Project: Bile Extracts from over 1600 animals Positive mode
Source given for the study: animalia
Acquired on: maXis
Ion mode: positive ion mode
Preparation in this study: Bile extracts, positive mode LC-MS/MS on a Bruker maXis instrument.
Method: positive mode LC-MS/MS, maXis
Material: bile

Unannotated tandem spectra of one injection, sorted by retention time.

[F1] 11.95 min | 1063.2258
M/Z | RelativeIntensity
167.0551 | 52
172.9493 | 26
224.0649 | 32
225.0345 | 28
226.9533 | 56
239.0955 | 47
240.0881 | 25
299.0611 | 68
315.1622 | 25
355.0593 | 80
356.0883 | 50
357.0735 | 29
359.0211 | 24
361.0290 | 35
362.0390 | 34
371.1072 | 60
372.0974 | 42
419.0057 | 37
430.0803 | 36
431.0865 | 28
449.0833 | 25
541.0822 | 24
651.5414 | 25
684.0001 | 25
742.8661 | 24
758.0388 | 24
1059.2050 | 53
1060.1722 | 24
1061.0867 | 57
1061.2338 | 392
1063.2280 | 999

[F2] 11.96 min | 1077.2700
M/Z | RelativeIntensity
226.9477 | 57
239.0988 | 86
240.0824 | 44
285.0118 | 50
299.0692 | 64
355.0771 | 78
359.0192 | 48
374.0793 | 45
415.0272 | 55
416.0414 | 46
550.0140 | 47
552.9936 | 41
1077.2706 | 999

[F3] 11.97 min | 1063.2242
M/Z | RelativeIntensity
149.0407 | 24
158.9601 | 24
167.0324 | 18
167.0560 | 32
224.0692 | 18
226.9500 | 19
227.0172 | 20
227.0472 | 20
239.0871 | 29
285.0082 | 18
297.0675 | 22
299.0630 | 20
300.0714 | 22
305.0295 | 19
307.0145 | 20
355.0621 | 37
356.0710 | 39
357.0732 | 45
358.0654 | 19
359.0362 | 22
360.0326 | 18
360.9956 | 29
361.0327 | 42
363.0197 | 19
374.0824 | 18
429.0793 | 28
430.0938 | 23
669.9574 | 17
1060.9464 | 19
1061.0031 | 31
1061.0769 | 47
1061.2382 | 536
1063.2322 | 999

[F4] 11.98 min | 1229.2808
M/Z | RelativeIntensity
135.0181 | 61
239.0992 | 101
355.0869 | 61
433.0569 | 59
541.0981 | 72
566.1077 | 63
1144.1899 | 53
1215.2272 | 44
1227.0543 | 51
1227.1193 | 93
1227.1774 | 197
1227.2805 | 918
1229.2869 | 999

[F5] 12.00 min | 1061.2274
M/Z | RelativeIntensity
167.0506 | 90
223.0633 | 214
224.0612 | 112
225.0457 | 72
226.9500 | 113
239.0376 | 59
239.0901 | 215
241.0727 | 104
285.0055 | 59
298.0786 | 66
299.0634 | 403
300.0490 | 116
301.0551 | 97
346.9666 | 67
355.0269 | 102
355.0681 | 497
356.0753 | 286
357.0669 | 292
358.9487 | 69
359.0316 | 138
360.0206 | 179
361.0267 | 72
371.0994 | 174
372.1016 | 209
373.0865 | 188
419.9910 | 76
429.0968 | 146
430.0841 | 150
431.0785 | 144
432.0986 | 87
445.1062 | 90
446.1198 | 68
447.1066 | 80
476.0157 | 65
608.9864 | 124
1061.2212 | 999

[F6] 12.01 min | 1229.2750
M/Z | RelativeIntensity
135.0127 | 43
167.0537 | 63
239.0568 | 45
239.0727 | 65
343.0252 | 45
356.0658 | 91
359.0198 | 46
359.0484 | 50
387.1250 | 48
541.1135 | 67
608.8887 | 54
639.0867 | 53
1226.2021 | 50
1226.2765 | 46
1227.0726 | 103
1227.1143 | 99
1227.2733 | 897
1229.2877 | 999

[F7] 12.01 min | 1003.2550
M/Z | RelativeIntensity
142.1145 | 40
167.0552 | 40
223.0690 | 63
226.9549 | 97
241.0977 | 52
294.9442 | 45
299.0563 | 53
355.0610 | 175
356.0714 | 142
357.0721 | 109
358.0689 | 42
359.0182 | 68
372.0941 | 83
373.0854 | 45
374.1037 | 72
430.0419 | 62
432.0868 | 40
1000.2372 | 52
1001.0163 | 54
1001.1257 | 222
1001.2612 | 819
1003.2545 | 999

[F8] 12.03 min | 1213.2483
M/Z | RelativeIntensity
135.0152 | 20
149.0419 | 17
158.9577 | 12
221.0640 | 12
226.9505 | 9
239.0919 | 30
241.0897 | 29
285.0247 | 11
355.0701 | 14
356.0607 | 16
357.0779 | 18
358.0569 | 10
371.0968 | 9
420.9758 | 11
429.0997 | 13
431.0737 | 10
432.0921 | 12
445.1225 | 10
625.0202 | 10
639.0905 | 10
1005.2590 | 13
1007.1354 | 16
1045.2941 | 16
1209.1708 | 12
1209.2754 | 17
1210.2505 | 18
1210.8344 | 22
1211.2476 | 850
1213.2460 | 999

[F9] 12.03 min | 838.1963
M/Z | RelativeIntensity
158.9571 | 35
167.0247 | 25
167.0560 | 91
225.0404 | 54
226.9477 | 152
227.0393 | 26
239.0910 | 170
240.0960 | 91
241.0908 | 48
281.0471 | 32
285.0074 | 31
286.0133 | 24
286.9964 | 34
295.1039 | 24
299.0208 | 46
299.0625 | 106
300.0586 | 52
301.0508 | 93
303.0509 | 38
355.0686 | 175
356.0692 | 82
357.0580 | 127
358.0629 | 65
359.0206 | 40
359.0683 | 31
360.0240 | 35
361.0067 | 44
362.9293 | 58
363.0255 | 33
373.0887 | 34
417.0320 | 33
429.0902 | 31
431.0903 | 43
435.0393 | 28
504.1068 | 34
838.1995 | 999

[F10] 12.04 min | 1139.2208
M/Z | RelativeIntensity
167.0519 | 38
226.0369 | 46
239.0848 | 57
240.0925 | 38
285.0050 | 35
300.0647 | 53
359.0269 | 46
431.0799 | 57
471.1353 | 36
506.1136 | 45
543.1052 | 50
1001.0873 | 47
1001.1230 | 56
1001.1918 | 164
1001.2596 | 418
1002.0986 | 72
1002.2762 | 574
1003.1351 | 117
1003.2581 | 550
1004.0435 | 38
1004.1696 | 74
1004.2624 | 265
1005.2382 | 120
1005.2736 | 134
1006.2081 | 36
1006.2617 | 142
1007.2849 | 33
1136.2329 | 38
1136.3105 | 51
1137.1118 | 111
1137.2230 | 650
1139.2268 | 999

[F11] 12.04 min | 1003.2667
M/Z | RelativeIntensity
221.0791 | 61
223.0637 | 37
226.0347 | 36
226.9559 | 68
227.0101 | 30
239.0975 | 60
285.0059 | 59
287.0083 | 29
297.0819 | 52
299.0628 | 95
301.0469 | 68
355.0612 | 56
356.0745 | 74
357.0685 | 83
358.0784 | 46
359.0293 | 88
359.0703 | 36
359.9856 | 35
360.0208 | 61
361.0257 | 30
371.0972 | 56
372.0975 | 69
373.0861 | 58
375.0786 | 61
375.1015 | 82
376.0871 | 33
414.9986 | 31
431.0838 | 62
498.8857 | 29
1001.0603 | 42
1001.2576 | 693
1003.2623 | 999

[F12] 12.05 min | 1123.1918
M/Z | RelativeIntensity
226.9479 | 130
301.0592 | 51
550.0159 | 53
731.9644 | 52
1121.1910 | 266
1123.1855 | 999

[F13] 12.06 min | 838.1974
M/Z | RelativeIntensity
167.0495 | 115
168.0529 | 84
225.0412 | 98
226.9507 | 203
239.0954 | 179
240.0821 | 60
241.0896 | 52
285.0073 | 59
286.0092 | 57
287.0254 | 48
294.9344 | 59
299.0592 | 141
300.0691 | 111
301.0297 | 34
301.0593 | 135
302.0691 | 40
355.0650 | 137
356.0700 | 110
357.0247 | 36
357.0721 | 164
357.9542 | 36
358.0595 | 138
359.0150 | 40
359.0621 | 78
360.0220 | 43
361.0257 | 50
362.0136 | 50
362.9243 | 48
376.0710 | 36
415.0255 | 43
416.0269 | 45
418.0448 | 47
430.9115 | 59
505.1074 | 34
579.0964 | 45
838.1968 | 999

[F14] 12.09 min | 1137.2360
M/Z | RelativeIntensity
168.0481 | 51
225.0354 | 58
226.9491 | 110
239.0940 | 202
285.0452 | 51
299.0631 | 55
356.0749 | 50
357.0562 | 56
372.1093 | 46
415.0333 | 61
641.1146 | 65
757.9839 | 47
1001.0482 | 54
1001.2518 | 294
1002.1361 | 88
1002.2811 | 268
1003.2580 | 395
1004.2513 | 201
1005.2516 | 141
1064.2675 | 65
1065.1967 | 80
1066.2039 | 86
1067.1932 | 73
1068.2025 | 55
1133.2604 | 83
1134.2876 | 204
1135.1779 | 59
1135.2751 | 126
1137.2395 | 999

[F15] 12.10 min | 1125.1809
M/Z | RelativeIntensity
158.9568 | 70
225.0385 | 88
226.9483 | 224
239.0981 | 125
355.0443 | 78
355.0767 | 120
359.0210 | 94
362.9296 | 84
447.8813 | 70
541.1154 | 128
565.0802 | 80
583.8667 | 74
639.1085 | 101
783.5760 | 103
1061.2343 | 201
1062.1766 | 66
1062.2388 | 82
1107.8326 | 64
1121.1781 | 110
1121.2524 | 80
1121.7809 | 64
1122.0593 | 63
1122.1954 | 453
1123.0380 | 90
1123.1864 | 900
1123.4380 | 69
1125.1888 | 999

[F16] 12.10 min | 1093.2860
M/Z | RelativeIntensity
158.9495 | 36
181.0700 | 49
226.9524 | 86
237.0751 | 85
239.0734 | 73
241.0903 | 28
285.0154 | 70
294.9319 | 48
299.0611 | 54
300.0572 | 44
301.0558 | 44
302.0443 | 35
313.0992 | 29
355.0780 | 72
356.0172 | 35
356.0716 | 70
357.0674 | 127
359.0638 | 32
360.0551 | 29
371.0900 | 31
372.0800 | 29
372.1107 | 29
373.0875 | 55
376.0950 | 41
430.0426 | 36
431.0955 | 55
447.1022 | 34
448.0779 | 28
507.0872 | 36
507.1215 | 41
713.0936 | 55
819.5165 | 30
1090.8492 | 39
1090.9894 | 51
1091.2811 | 933
1093.2759 | 999

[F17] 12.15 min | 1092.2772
M/Z | RelativeIntensity
135.0124 | 14
158.9666 | 29
223.0560 | 14
226.9465 | 35
237.0680 | 40
238.0702 | 22
240.0717 | 16
285.9993 | 15
299.0627 | 14
300.0605 | 15
311.9274 | 15
312.0776 | 18
355.0707 | 89
356.0663 | 32
357.0641 | 29
359.0357 | 28
360.0332 | 17
362.0272 | 14
371.0909 | 16
372.0905 | 15
373.0902 | 32
374.0778 | 13
379.9272 | 15
417.0361 | 17
429.0891 | 15
430.9041 | 15
430.9276 | 23
431.0705 | 23
432.0854 | 13
433.0845 | 19
446.1288 | 15
447.1136 | 21
819.4608 | 18
819.5300 | 15
960.5946 | 15
1092.2787 | 999

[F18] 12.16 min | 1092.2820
M/Z | RelativeIntensity
135.0144 | 16
216.9220 | 22
226.9489 | 69
237.0779 | 64
239.0961 | 15
241.0828 | 19
299.0431 | 20
299.0660 | 26
301.0518 | 16
355.0666 | 29
356.0710 | 19
357.0673 | 23
361.0138 | 20
362.9294 | 50
371.0793 | 25
372.0878 | 31
379.9109 | 24
420.8972 | 15
429.0924 | 21
430.9233 | 31
445.1314 | 17
447.9034 | 18
464.1507 | 17
498.9056 | 16
515.8706 | 16
544.2836 | 46
579.1063 | 20
583.8508 | 15
681.2818 | 19
819.4615 | 16
819.5256 | 18
820.5214 | 23
830.4997 | 18
960.5801 | 18
980.5934 | 15
1092.2805 | 999

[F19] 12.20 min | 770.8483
M/Z | RelativeIntensity
158.9610 | 157
164.0029 | 17
184.0461 | 10
184.0722 | 59
216.9217 | 11
226.9496 | 999
227.9541 | 37
228.9365 | 13
289.9140 | 10
294.8862 | 10
294.9317 | 43
362.9196 | 148
363.9274 | 16
430.9120 | 79
560.2595 | 13

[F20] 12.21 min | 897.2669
M/Z | RelativeIntensity
146.9819 | 49
158.9617 | 145
200.9364 | 59
216.9164 | 332
226.9464 | 999
284.9060 | 77
286.9945 | 56
294.9411 | 208
336.9262 | 227
352.8874 | 230
354.8675 | 60
354.9007 | 54
362.9249 | 231
404.9088 | 135
420.8781 | 185
421.8994 | 51
422.8857 | 70
430.9134 | 166
472.9052 | 62
488.8258 | 49
498.8971 | 73
540.9111 | 59
544.2065 | 50
544.2474 | 58
545.2438 | 75
556.8450 | 48
560.2621 | 288
561.2698 | 73
566.8619 | 75
649.4767 | 52
696.2438 | 188
782.5593 | 49
827.5006 | 48
828.4806 | 50
831.4944 | 78
832.5563 | 49

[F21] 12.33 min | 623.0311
M/Z | RelativeIntensity
158.9651 | 61
204.9634 | 66
226.9416 | 54
266.9265 | 49
269.9252 | 58
287.9421 | 64
289.9429 | 96
311.9500 | 56
329.9588 | 80
331.9463 | 155
333.9354 | 65
349.9599 | 56
351.9626 | 91
353.9542 | 52
371.9664 | 54
373.9658 | 104
391.9746 | 76
393.9591 | 184
396.9100 | 51
413.9709 | 138
415.9698 | 158
455.9862 | 277
457.9788 | 89
475.9154 | 49
475.9875 | 307
477.8400 | 60
477.9875 | 315
478.9666 | 61
478.9897 | 70
519.9898 | 55
540.0123 | 999
540.9663 | 89
541.0059 | 154
558.0125 | 254
559.0222 | 62
623.0273 | 784

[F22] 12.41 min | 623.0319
M/Z | RelativeIntensity
123.9891 | 40
125.9858 | 45
245.9320 | 56
254.9288 | 42
266.9217 | 42
274.9270 | 59
287.9433 | 110
288.9922 | 38
289.9411 | 83
329.9529 | 72
331.9500 | 168
333.9538 | 56
349.9661 | 40
351.9596 | 151
352.9434 | 41
353.9557 | 93
373.9589 | 58
393.9113 | 45
393.9727 | 289
394.9706 | 60
395.9429 | 44
411.9829 | 47
413.9827 | 99
415.8974 | 53
415.9750 | 166
416.9653 | 51
455.9821 | 232
457.9865 | 70
475.9948 | 316
477.9874 | 414
478.9776 | 110
495.9938 | 39
540.0062 | 936
541.0108 | 114
558.0197 | 399
623.0323 | 999

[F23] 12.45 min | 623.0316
M/Z | RelativeIntensity
206.9673 | 37
245.9392 | 57
269.9393 | 52
287.9444 | 49
289.9420 | 103
290.9261 | 63
291.9354 | 48
311.9486 | 41
329.9639 | 46
331.9517 | 117
333.9412 | 36
349.9606 | 51
351.9608 | 131
353.9346 | 39
353.9662 | 36
371.9673 | 42
373.9588 | 46
391.9726 | 61
393.9172 | 54
393.9710 | 243
395.9636 | 57
411.9782 | 40
413.9726 | 162
415.9753 | 158
416.9489 | 41
455.9807 | 154
457.9809 | 67
475.9898 | 182
477.9873 | 304
479.0014 | 55
540.0063 | 999
541.0048 | 119
558.0165 | 379
559.0156 | 57
602.0286 | 41
623.0347 | 950

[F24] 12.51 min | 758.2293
M/Z | RelativeIntensity
149.0373 | 101
155.9650 | 59
167.0192 | 66
167.0526 | 343
168.0506 | 114
169.0504 | 71
184.0694 | 773
186.0752 | 62
225.0405 | 216
239.0937 | 688
240.0921 | 162
241.0879 | 115
281.0457 | 197
282.0300 | 80
299.0601 | 999
300.0645 | 278
301.0411 | 114
302.0488 | 74
326.9663 | 63
341.0220 | 128
344.9790 | 117
346.9810 | 74
355.0663 | 431
356.0626 | 204
359.0295 | 628
360.0341 | 93
361.0284 | 128
371.0512 | 59
415.0355 | 387
416.0276 | 91
418.9878 | 66
429.0856 | 315
475.0068 | 97
503.0870 | 103
622.0221 | 141
695.9706 | 72

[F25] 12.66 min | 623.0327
M/Z | RelativeIntensity
204.9724 | 48
245.9325 | 34
267.9467 | 34
269.9371 | 62
287.9460 | 47
289.9405 | 96
290.9233 | 42
291.9416 | 48
292.9203 | 36
311.9459 | 33
329.9581 | 37
331.9567 | 132
333.9465 | 42
349.9568 | 42
351.9578 | 82
353.9509 | 67
354.9498 | 38
373.9637 | 43
393.9679 | 255
395.9621 | 56
411.9830 | 35
413.9719 | 149
414.9568 | 34
415.9735 | 162
416.9602 | 46
455.9876 | 225
457.9820 | 61
475.9922 | 265
477.9888 | 446
478.9767 | 52
539.9104 | 48
540.0073 | 999
541.0129 | 117
558.0161 | 329
559.0220 | 45
623.0320 | 866

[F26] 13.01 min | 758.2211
M/Z | RelativeIntensity
149.0409 | 154
151.0395 | 89
167.0531 | 773
207.0396 | 68
221.0792 | 104
225.0418 | 490
226.0356 | 97
239.0631 | 105
239.0930 | 985
240.0918 | 184
281.0485 | 197
283.0248 | 75
285.0106 | 218
295.1026 | 70
297.1107 | 92
298.9951 | 80
299.0596 | 999
300.0536 | 255
301.0633 | 103
313.1057 | 70
344.9703 | 138
355.0701 | 399
356.0672 | 154
357.0669 | 89
359.0291 | 817
360.0309 | 277
361.0326 | 156
373.0632 | 80
414.9689 | 70
415.0399 | 324
416.0396 | 108
429.0873 | 183
430.0842 | 73
476.9970 | 74
478.9710 | 118
503.0884 | 153

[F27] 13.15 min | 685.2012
M/Z | RelativeIntensity
130.9742 | 56
167.0528 | 198
168.0416 | 75
223.0605 | 159
224.9775 | 61
225.0179 | 99
225.0453 | 190
226.0290 | 57
239.0894 | 305
240.0943 | 128
241.0957 | 105
285.0082 | 176
299.0620 | 186
300.0529 | 69
301.0720 | 74
303.0247 | 64
341.0060 | 58
344.9726 | 90
355.0619 | 225
356.0644 | 100
359.0310 | 284
360.0298 | 171
361.0209 | 60
373.0863 | 55
374.0633 | 74
419.9928 | 85
420.9832 | 73
429.0769 | 113
429.1125 | 58
430.1041 | 76
432.0683 | 154
539.9700 | 62
540.0141 | 85
540.9878 | 55
622.0228 | 999
623.0349 | 200

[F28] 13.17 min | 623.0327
M/Z | RelativeIntensity
125.9859 | 55
204.9700 | 34
247.9281 | 31
269.9334 | 42
287.9423 | 43
289.9424 | 73
290.9231 | 43
309.9520 | 35
311.9470 | 33
329.9553 | 33
331.9508 | 142
333.9474 | 46
351.9612 | 77
352.9456 | 40
353.9479 | 32
373.9644 | 43
391.9725 | 42
393.9700 | 246
395.9644 | 54
413.9767 | 125
415.9725 | 147
416.9532 | 35
455.9870 | 215
457.9817 | 71
475.9938 | 212
477.9886 | 389
478.9883 | 48
540.0061 | 999
541.0080 | 136
558.0167 | 330
559.0224 | 52
623.0309 | 866

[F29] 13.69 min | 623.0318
M/Z | RelativeIntensity
125.9856 | 47
204.9686 | 35
247.9284 | 42
269.9361 | 42
274.9324 | 35
287.9471 | 72
289.9431 | 111
290.9265 | 45
291.9378 | 57
311.9473 | 36
331.9521 | 135
333.9474 | 44
349.9613 | 34
351.9605 | 108
353.9568 | 36
354.9482 | 37
371.9680 | 33
373.9619 | 52
393.9693 | 217
395.9646 | 41
413.9730 | 139
415.9723 | 122
416.9582 | 36
455.9864 | 240
457.9890 | 55
475.9945 | 237
477.9878 | 388
478.9893 | 40
493.9995 | 37
540.0060 | 975
541.0123 | 114
558.0165 | 357
559.0191 | 42
623.0333 | 999

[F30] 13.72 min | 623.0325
M/Z | RelativeIntensity
125.9864 | 44
204.9727 | 41
247.9312 | 33
269.9379 | 45
274.9291 | 35
287.9438 | 37
289.9398 | 91
291.9373 | 35
292.9244 | 33
311.9499 | 35
329.9580 | 42
331.9523 | 143
333.9482 | 46
349.9619 | 34
351.9590 | 106
352.9434 | 36
353.9572 | 67
354.9409 | 40
373.9610 | 39
391.9742 | 35
393.9694 | 271
395.9649 | 39
413.9774 | 155
415.9730 | 146
455.9855 | 171
457.9819 | 62
475.9934 | 216
477.9892 | 462
478.9904 | 44
493.9969 | 37
540.0076 | 999
541.0069 | 131
558.0202 | 347
559.0222 | 50
623.0331 | 837
